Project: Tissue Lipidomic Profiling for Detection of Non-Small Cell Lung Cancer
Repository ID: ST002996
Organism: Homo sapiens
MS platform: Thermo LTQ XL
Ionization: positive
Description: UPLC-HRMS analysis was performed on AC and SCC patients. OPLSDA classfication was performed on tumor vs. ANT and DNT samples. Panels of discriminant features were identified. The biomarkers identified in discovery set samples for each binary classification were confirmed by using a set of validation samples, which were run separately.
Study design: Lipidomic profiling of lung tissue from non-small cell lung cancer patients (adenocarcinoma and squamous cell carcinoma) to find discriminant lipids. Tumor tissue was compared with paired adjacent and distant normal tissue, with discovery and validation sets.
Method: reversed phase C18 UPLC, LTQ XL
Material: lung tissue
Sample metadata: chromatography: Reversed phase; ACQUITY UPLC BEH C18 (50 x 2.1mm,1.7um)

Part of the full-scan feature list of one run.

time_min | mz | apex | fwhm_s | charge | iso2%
0.61 | 104.1166 | 2.0e4 | 13 | - | -
0.61 | 585.2889 | 1.9e4 | 11 | - | -
0.61 | 104.1149 | 1.9e4 | 11 | - | -
0.61 | 242.9264 | 1.8e4 | 9 | - | -
0.61 | 199.0760 | 1.5e4 | 19 | - | -
0.61 | 130.0499 | 1.4e4 | 19 | - | -
0.61 | 258.9009 | 1.3e4 | 9 | - | -
0.61 | 367.1556 | 1.3e4 | 9 | - | -
0.61 | 154.0588 | 1.1e4 | 11 | - | -
0.61 | 154.0727 | 9.7e3 | 9 | - | -
0.61 | 246.1857 | 8.7e3 | 9 | - | -
0.61 | 256.1765 | 7.5e3 | 23 | - | -
0.61 | 189.3576 | 7.4e3 | 15 | - | -
0.65 | 122.9246 | 9.6e4 | 9 | - | -
0.65 | 120.0655 | 9.1e4 | 15 | - | -
0.65 | 123.0553 | 8.4e4 | 9 | - | -
0.65 | 275.2127 | 5.7e4 | 13 | - | -
0.65 | 218.2123 | 3.4e4 | 9 | - | -
0.65 | 105.1037 | 3.1e4 | 11 | - | -
0.65 | 114.8928 | 3.0e4 | 9 | - | -
0.65 | 232.1552 | 2.2e4 | 11 | - | -
0.65 | 192.0248 | 2.1e4 | 13 | - | -
0.65 | 114.0662 | 2.0e4 | 11 | - | -
0.65 | 132.1047 | 2.0e4 | 13 | - | -
0.65 | 300.2024 | 1.7e4 | 15 | - | -
0.65 | 262.2387 | 1.1e4 | 9 | - | -
0.65 | 192.0401 | 9.2e3 | 9 | - | -
0.69 | 409.1632 | 7.5e4 | 11 | - | -
0.69 | 384.3091 | 6.7e4 | 8 | - | -
0.69 | 144.1023 | 6.6e4 | 20 | - | -
0.69 | 182.0819 | 6.5e4 | 15 | - | -
0.69 | 296.2568 | 5.7e4 | 8 | - | -
0.69 | 476.2640 | 4.9e4 | 8 | - | -
0.69 | 197.2218 | 4.6e4 | 23 | - | -
0.69 | 340.2831 | 4.6e4 | 14 | - | -
0.69 | 387.1807 | 4.5e4 | 11 | - | -
0.69 | 106.0496 | 4.2e4 | 13 | - | -
0.69 | 356.2572 | 3.6e4 | 8 | - | -
0.69 | 228.1966 | 3.5e4 | 11 | - | -
0.69 | 133.0608 | 3.1e4 | 15 | - | -
0.69 | 488.3006 | 2.8e4 | 12 | - | -
0.69 | 199.0787 | 2.7e4 | 11 | - | -
0.69 | 105.0419 | 2.6e4 | 19 | - | -
0.69 | 290.2697 | 2.5e4 | 14 | - | -
0.69 | 273.5057 | 2.4e4 | 20 | - | -
0.69 | 100.0755 | 2.2e4 | 11 | - | -
0.69 | 205.0977 | 2.2e4 | 15 | - | -
0.69 | 207.9987 | 1.8e4 | 11 | - | -
0.69 | 172.1338 | 1.7e4 | 14 | - | -
0.69 | 185.0329 | 1.5e4 | 13 | - | -
0.69 | 104.0951 | 1.3e4 | 15 | - | -
0.69 | 199.0837 | 1.1e4 | 13 | - | -
0.69 | 209.0929 | 1.0e4 | 13 | - | -
0.69 | 197.3019 | 9.4e3 | 15 | - | -
0.69 | 197.1412 | 9.0e3 | 19 | - | -
0.69 | 189.3546 | 7.8e3 | 16 | - | -
0.69 | 221.0610 | 7.4e3 | 16 | - | -
0.73 | 156.0772 | 4.8e4 | 29 | - | -
0.73 | 400.2832 | 4.0e4 | 16 | - | -
0.73 | 406.3535 | 3.3e4 | 12 | - | -
0.73 | 391.3531 | 3.0e4 | 12 | - | -
0.73 | 197.2190 | 2.5e4 | 14 | - | -
0.79 | 244.2646 | 6.7e4 | 11 | - | -
0.79 | 274.2809 | 4.7e4 | 16 | - | -
0.79 | 316.2860 | 2.8e4 | 15 | - | -
0.79 | 134.0449 | 2.6e4 | 31 | - | -
0.85 | 126.1027 | 8.5e4 | 27 | - | -
0.85 | 708.4910 | 6.4e4 | 11 | - | -
0.85 | 729.4200 | 4.8e4 | 15 | - | -
0.85 | 278.2490 | 4.4e4 | 15 | - | -
0.85 | 113.0902 | 2.4e4 | 22 | - | -
0.85 | 294.2441 | 2.2e4 | 19 | - | -
0.85 | 322.0351 | 1.8e4 | 15 | - | -
0.85 | 130.0865 | 8.2e3 | 32 | - | -
0.92 | 272.2964 | 9.1e4 | 11 | - | -
0.92 | 251.9825 | 5.7e4 | 15 | - | -
0.92 | 638.3317 | 4.8e4 | 11 | - | -
0.92 | 317.1160 | 3.2e4 | 15 | - | -
0.92 | 286.2755 | 2.4e4 | 11 | - | -
0.92 | 258.2807 | 2.4e4 | 15 | - | -
0.98 | 468.3097 | 7.0e4 | 11 | - | -
0.98 | 416.3384 | 6.6e4 | 11 | - | -
0.98 | 324.2910 | 5.3e4 | 11 | 1 | -
0.98 | 364.2623 | 3.8e4 | 11 | - | -
0.98 | 308.2959 | 3.1e4 | 11 | - | -
0.98 | 348.2884 | 1.8e4 | 19 | - | -
1.04 | 546.3565 | 8.1e4 | 11 | - | -
1.04 | 282.2806 | 7.2e4 | 15 | - | -
1.04 | 548.3017 | 6.6e4 | 11 | - | -
1.04 | 482.3247 | 3.3e4 | 11 | - | -
1.04 | 346.2725 | 8.3e3 | 15 | - | -
1.10 | 314.3064 | 6.8e4 | 11 | 1 | -
1.10 | 368.3533 | 3.2e4 | 11 | - | -
1.10 | 616.3466 | 2.9e4 | 15 | - | -
1.10 | 392.2931 | 2.7e4 | 19 | - | -
1.10 | 524.2983 | 2.5e4 | 15 | - | -
1.10 | 392.3151 | 9.9e3 | 15 | - | -
1.10 | 408.2878 | 9.3e3 | 26 | - | -
1.17 | 278.2491 | 9.0e4 | 15 | - | -
1.17 | 326.3065 | 6.5e4 | 15 | - | -
